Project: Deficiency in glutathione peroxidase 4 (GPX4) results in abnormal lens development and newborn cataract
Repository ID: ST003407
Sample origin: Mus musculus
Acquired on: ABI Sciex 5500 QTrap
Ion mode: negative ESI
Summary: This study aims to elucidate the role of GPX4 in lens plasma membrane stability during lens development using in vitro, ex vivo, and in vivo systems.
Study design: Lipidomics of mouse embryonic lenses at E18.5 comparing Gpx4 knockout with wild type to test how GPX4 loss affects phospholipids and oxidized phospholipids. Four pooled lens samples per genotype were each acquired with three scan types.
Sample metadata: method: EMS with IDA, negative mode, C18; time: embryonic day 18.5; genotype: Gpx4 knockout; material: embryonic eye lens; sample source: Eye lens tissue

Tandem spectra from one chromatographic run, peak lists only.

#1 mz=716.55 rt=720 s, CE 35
252.72 , 61.4 | 254.65 , 100.0 | 279.60 , 8.1 | 280.59 , 6.1 | 281.24 , 12.9 | 450.60 , 4.7 | 477.84 , 4.7 | 479.72 , 10.5 | 512.58 , 8.1 | 716.35 , 40.7

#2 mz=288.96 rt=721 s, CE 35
182.53 , 23.5 | 184.32 , 22.0 | 200.43 , 19.4 | 204.40 , 50.6 | 220.53 , 22.7 | 228.48 , 63.4 | 240.43 , 44.7 | 242.47 , 39.9 | 248.36 , 100.0 | 268.39 , 81.3

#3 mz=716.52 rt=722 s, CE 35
226.56 , 73.5 | 252.17 , 12.2 | 252.80 , 16.3 | 254.85 , 100.0 | 404.61 , 16.3 | 477.67 , 14.3 | 479.52 , 8.2 | 510.67 , 24.5 | 716.14 , 55.1

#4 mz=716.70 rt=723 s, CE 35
252.53 , 64.6 | 254.67 , 100.0 | 255.46 , 12.8 | 279.72 , 10.6 | 280.64 , 6.6 | 452.10 , 8.0 | 477.73 , 19.9 | 479.75 , 8.9 | 656.88 , 8.0 | 696.86 , 14.6

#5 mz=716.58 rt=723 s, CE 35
226.48 , 47.8 | 253.99 , 26.1 | 254.64 , 87.0 | 255.50 , 43.5 | 359.43 , 26.1 | 370.56 , 17.4 | 373.38 , 17.4 | 386.68 , 100.0 | 398.55 , 13.0 | 400.38 , 8.7

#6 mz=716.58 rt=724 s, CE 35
252.60 , 100.0 | 253.54 , 10.5 | 254.23 , 21.6 | 254.66 , 83.6 | 280.66 , 11.1 | 365.66 , 2.6 | 369.82 , 3.3 | 386.71 , 6.5 | 477.78 , 7.8 | 536.38 , 3.3

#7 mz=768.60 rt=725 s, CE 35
252.59 , 42.2 | 302.46 , 37.8 | 337.14 , 35.5 | 400.60 , 20.0 | 404.58 , 26.7 | 477.86 , 28.9 | 484.28 , 22.2 | 520.54 , 40.0 | 716.28 , 100.0 | 768.84 , 26.7

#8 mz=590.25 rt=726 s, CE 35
301.75 , 2.8 | 319.70 , 100.0 | 409.57 , 4.3 | 429.65 , 4.5 | 449.63 , 3.8 | 489.62 , 3.3

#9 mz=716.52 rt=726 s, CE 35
252.49 , 81.2 | 254.56 , 100.0 | 255.31 , 11.6 | 404.52 , 21.4 | 452.61 , 15.2 | 479.73 , 25.0 | 492.60 , 16.1 | 616.44 , 16.1 | 656.53 , 8.9 | 716.29 , 75.9

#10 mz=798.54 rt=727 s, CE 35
280.57 , 100.0 | 307.20 , 3.0 | 400.56 , 9.8 | 487.59 , 2.4 | 533.86 , 3.6

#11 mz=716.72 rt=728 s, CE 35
252.45 , 100.0 | 254.67 , 85.7 | 327.45 , 42.8 | 354.65 , 71.4 | 387.60 , 85.7 | 408.58 , 35.7 | 452.54 , 35.7 | 474.50 , 35.7 | 477.83 , 85.7 | 496.44 , 85.7

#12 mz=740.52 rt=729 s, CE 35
254.25 , 2.3 | 278.43 , 19.1 | 280.63 , 100.0 | 304.78 , 28.0 | 740.40 , 11.7

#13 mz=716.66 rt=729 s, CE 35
252.45 , 28.1 | 254.60 , 70.8 | 255.39 , 10.4 | 256.39 , 11.5 | 340.92 , 9.4 | 386.48 , 10.9 | 387.81 , 21.9 | 440.37 , 9.4 | 477.74 , 9.9 | 716.26 , 100.0

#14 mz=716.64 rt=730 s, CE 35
252.68 , 98.9 | 254.54 , 100.0 | 255.46 , 22.2 | 280.39 , 17.8 | 328.63 , 46.7 | 386.72 , 42.2 | 387.49 , 42.2 | 422.97 , 45.5 | 444.36 , 13.3 | 552.54 , 15.5

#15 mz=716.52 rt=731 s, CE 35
252.60 , 30.0 | 254.60 , 47.9 | 304.67 , 10.9 | 388.42 , 6.2 | 402.41 , 8.6 | 404.64 , 7.0 | 432.68 , 7.0 | 434.64 , 5.8 | 462.30 , 5.8 | 716.27 , 100.0

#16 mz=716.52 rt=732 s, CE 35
226.50 , 7.0 | 252.66 , 61.1 | 254.67 , 52.2 | 310.92 , 5.5 | 362.52 , 5.5 | 387.71 , 7.6 | 432.27 , 8.9 | 440.22 , 5.5 | 477.72 , 15.9 | 716.19 , 100.0

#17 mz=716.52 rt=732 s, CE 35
252.44 , 23.4 | 254.57 , 70.9 | 255.49 , 20.3 | 320.43 , 19.0 | 337.99 , 26.0 | 357.84 , 20.9 | 386.75 , 55.7 | 387.75 , 100.0 | 388.48 , 31.0 | 716.27 , 55.1

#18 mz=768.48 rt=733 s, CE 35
254.70 , 16.1 | 302.65 , 72.6 | 304.57 , 59.1 | 305.63 , 62.9 | 306.72 , 25.8 | 330.73 , 73.1 | 331.64 , 100.0 | 332.74 , 42.0 | 435.71 , 51.1 | 768.38 , 57.5

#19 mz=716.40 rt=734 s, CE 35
252.51 , 37.8 | 254.44 , 58.7 | 280.65 , 69.2 | 379.41 , 12.6 | 387.56 , 17.5 | 451.66 , 19.6 | 453.72 , 14.7 | 477.63 , 11.9 | 656.88 , 14.7 | 716.27 , 100.0

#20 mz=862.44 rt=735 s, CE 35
280.50 , 16.0 | 324.57 , 100.0 | 325.80 , 9.4 | 374.41 , 6.6 | 402.33 , 13.5 | 506.59 , 6.1 | 594.68 , 12.7 | 597.97 , 7.8 | 656.28 , 7.4 | 862.58 , 10.7

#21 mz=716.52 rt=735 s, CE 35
252.66 , 19.5 | 254.58 , 69.3 | 280.63 , 79.0 | 308.58 , 8.8 | 387.03 , 8.3 | 387.84 , 5.4 | 451.74 , 43.4 | 477.70 , 13.7 | 480.00 , 17.6 | 716.19 , 100.0

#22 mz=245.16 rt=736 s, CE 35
160.32 , 27.8 | 176.25 , 25.9 | 180.15 , 100.0 | 180.48 , 59.3 | 184.41 , 13.0 | 200.45 , 14.8 | 204.45 , 90.7 | 205.40 , 62.9 | 216.34 , 16.7 | 224.29 , 46.3

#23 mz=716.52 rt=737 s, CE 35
252.44 , 11.0 | 254.65 , 93.0 | 258.16 , 3.5 | 280.57 , 100.0 | 282.52 , 4.4 | 386.87 , 7.0 | 451.70 , 22.9 | 716.18 , 37.9

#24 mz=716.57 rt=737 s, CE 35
195.30 , 7.7 | 252.66 , 2.2 | 254.67 , 38.0 | 280.62 , 100.0 | 433.53 , 2.6 | 451.67 , 5.8 | 477.68 , 23.7

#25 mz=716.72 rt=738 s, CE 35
139.49 , 4.3 | 252.55 , 19.7 | 254.75 , 86.8 | 255.77 , 10.7 | 280.57 , 100.0 | 282.43 , 4.7 | 451.76 , 4.7 | 456.26 , 2.6 | 546.40 , 2.1

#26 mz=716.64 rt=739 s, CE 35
252.50 , 11.8 | 254.54 , 100.0 | 255.74 , 7.9 | 280.67 , 89.5 | 371.73 , 3.9 | 386.64 , 7.9 | 389.47 , 7.9

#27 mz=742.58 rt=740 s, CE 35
280.66 , 100.0

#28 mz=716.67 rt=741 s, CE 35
252.48 , 5.9 | 254.60 , 78.0 | 255.86 , 3.8 | 280.62 , 100.0 | 282.12 , 4.3 | 282.70 , 9.7 | 451.55 , 6.7 | 452.16 , 5.4 | 477.84 , 4.0 | 480.36 , 8.1

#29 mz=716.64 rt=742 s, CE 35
254.64 , 96.3 | 280.45 , 100.0 | 281.30 , 42.0 | 386.63 , 39.5 | 387.50 , 17.3 | 716.34 , 11.1

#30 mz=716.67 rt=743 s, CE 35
252.50 , 21.1 | 254.54 , 64.2 | 280.60 , 100.0 | 281.68 , 5.7 | 416.16 , 4.1 | 451.57 , 15.6 | 477.76 , 10.8

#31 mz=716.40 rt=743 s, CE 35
252.90 , 5.6 | 254.67 , 67.4 | 280.65 , 100.0 | 433.82 , 6.3 | 451.72 , 12.1 | 716.15 , 29.5

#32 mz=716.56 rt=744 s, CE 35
252.79 , 10.7 | 254.59 , 64.6 | 280.62 , 100.0 | 282.73 , 13.7 | 451.79 , 7.7 | 477.84 , 2.2 | 479.83 , 5.2 | 716.21 , 32.4

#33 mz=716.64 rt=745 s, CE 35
254.34 , 20.0 | 254.82 , 15.0 | 280.70 , 90.0 | 281.22 , 12.5 | 386.70 , 5.0 | 387.61 , 100.0 | 716.25 , 15.0

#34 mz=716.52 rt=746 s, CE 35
252.94 , 3.7 | 254.62 , 80.3 | 280.55 , 100.0 | 281.95 , 4.6 | 376.48 , 3.4 | 433.77 , 2.8 | 451.84 , 6.5 | 716.19 , 48.9

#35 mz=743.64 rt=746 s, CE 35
254.61 , 6.5 | 280.59 , 92.6 | 281.61 , 100.0 | 407.55 , 2.8

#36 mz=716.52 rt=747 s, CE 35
252.69 , 12.8 | 254.74 , 68.5 | 280.66 , 100.0 | 282.26 , 4.6 | 282.65 , 10.0 | 433.77 , 2.7 | 451.78 , 16.0 | 716.22 , 29.7

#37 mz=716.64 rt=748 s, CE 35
252.54 , 13.9 | 254.60 , 77.7 | 280.59 , 100.0 | 282.84 , 4.9 | 386.76 , 9.1 | 433.59 , 5.2 | 451.71 , 19.4 | 477.64 , 12.6

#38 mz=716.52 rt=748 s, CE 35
252.56 , 8.9 | 254.20 , 7.8 | 254.70 , 51.1 | 255.76 , 2.8 | 280.74 , 100.0 | 451.75 , 18.9 | 479.86 , 8.9 | 716.25 , 24.4

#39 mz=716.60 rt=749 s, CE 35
252.36 , 13.3 | 254.70 , 89.4 | 280.59 , 100.0 | 282.70 , 15.9 | 386.88 , 10.6 | 387.52 , 11.5 | 406.19 , 33.6

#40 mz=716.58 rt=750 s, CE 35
195.48 , 6.6 | 252.53 , 21.4 | 254.72 , 100.0 | 280.57 , 98.3 | 282.06 , 2.2 | 451.83 , 10.4 | 477.86 , 2.2 | 498.50 , 2.2

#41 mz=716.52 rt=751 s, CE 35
139.16 , 3.8 | 152.10 , 7.7 | 254.62 , 79.4 | 280.63 , 100.0 | 282.41 , 7.2 | 387.60 , 5.7 | 451.84 , 16.3 | 477.82 , 5.3 | 716.13 , 47.4

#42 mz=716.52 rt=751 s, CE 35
252.30 , 6.5 | 254.55 , 55.1 | 280.68 , 100.0 | 282.69 , 10.6 | 451.75 , 14.4 | 477.73 , 16.2 | 479.83 , 2.8

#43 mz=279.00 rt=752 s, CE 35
194.31 , 100.0

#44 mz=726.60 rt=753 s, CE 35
280.59 , 100.0 | 400.62 , 8.4 | 443.66 , 29.9 | 461.69 , 73.9 | 726.20 , 16.2

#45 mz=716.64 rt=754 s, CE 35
139.80 , 2.0 | 152.52 , 2.0 | 252.59 , 13.0 | 254.57 , 58.9 | 280.58 , 100.0 | 281.74 , 2.2 | 282.70 , 2.7 | 386.62 , 2.2 | 451.65 , 6.2 | 479.83 , 2.2

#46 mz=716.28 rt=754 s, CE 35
252.65 , 15.4 | 253.17 , 4.0 | 254.62 , 68.3 | 280.60 , 100.0 | 282.72 , 6.4 | 283.67 , 5.9 | 387.86 , 7.9 | 451.60 , 16.3 | 459.80 , 6.9 | 716.20 , 49.5

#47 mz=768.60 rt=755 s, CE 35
280.70 , 4.5 | 303.90 , 47.2 | 304.63 , 100.0 | 306.62 , 51.7 | 308.94 , 2.2 | 418.26 , 9.0

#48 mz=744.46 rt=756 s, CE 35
280.64 , 100.0 | 281.76 , 44.8 | 282.76 , 41.7 | 479.78 , 5.2 | 744.23 , 23.9

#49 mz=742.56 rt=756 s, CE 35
278.76 , 2.5 | 280.63 , 100.0 | 459.80 , 5.2 | 477.70 , 24.7 | 742.19 , 5.2

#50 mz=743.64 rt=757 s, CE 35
280.63 , 100.0 | 281.64 , 86.3 | 477.73 , 17.9 | 478.91 , 21.0 | 743.30 , 73.7

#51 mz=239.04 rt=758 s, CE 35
154.09 , 28.6 | 154.53 , 100.0 | 194.64 , 14.3 | 196.49 , 100.0 | 208.38 , 14.3 | 222.28 , 17.9 | 222.63 , 64.3 | 239.17 , 50.0

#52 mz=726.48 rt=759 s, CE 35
280.65 , 65.3 | 400.49 , 2.9 | 443.78 , 19.4 | 461.76 , 100.0 | 726.24 , 29.2

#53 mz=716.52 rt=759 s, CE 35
252.48 , 12.6 | 254.68 , 54.6 | 280.59 , 100.0 | 281.52 , 8.6 | 387.59 , 6.3 | 432.51 , 5.2 | 451.77 , 27.0 | 477.95 , 9.2 | 479.73 , 9.8 | 716.18 , 83.9

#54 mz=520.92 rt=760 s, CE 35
216.42 , 10.0 | 330.03 , 40.0 | 356.31 , 100.0 | 364.44 , 40.0 | 380.43 , 30.0 | 400.44 , 80.0 | 440.36 , 40.0 | 456.39 , 30.0

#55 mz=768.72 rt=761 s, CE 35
254.37 , 5.2 | 282.64 , 12.7 | 302.63 , 7.4 | 303.81 , 12.2 | 304.60 , 100.0 | 305.43 , 6.5 | 305.93 , 14.1 | 306.72 , 37.2 | 332.82 , 32.7 | 450.09 , 5.2

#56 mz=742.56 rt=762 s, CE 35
280.64 , 100.0 | 281.62 , 4.7 | 306.75 , 2.3 | 477.82 , 11.0

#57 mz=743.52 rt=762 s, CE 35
280.67 , 100.0 | 281.38 , 32.6 | 281.73 , 17.4 | 283.54 , 4.3

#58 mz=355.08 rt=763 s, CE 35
182.40 , 33.3 | 210.55 , 19.5 | 218.16 , 33.3 | 228.18 , 5.6 | 230.42 , 97.2 | 232.38 , 5.6 | 250.65 , 8.3 | 314.46 , 100.0 | 334.37 , 36.1 | 335.74 , 11.1

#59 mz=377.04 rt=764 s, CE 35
232.69 , 10.7 | 272.20 , 10.5 | 296.34 , 17.1 | 308.32 , 10.3 | 312.73 , 12.9 | 316.45 , 89.3 | 328.44 , 25.0 | 332.33 , 11.0 | 336.44 , 59.4 | 356.42 , 100.0

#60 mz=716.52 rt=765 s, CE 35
252.55 , 30.9 | 254.59 , 81.4 | 255.16 , 11.4 | 280.61 , 100.0 | 302.40 , 8.6 | 451.66 , 25.7 | 459.92 , 11.4 | 477.68 , 8.6 | 479.74 , 7.1 | 716.20 , 49.0
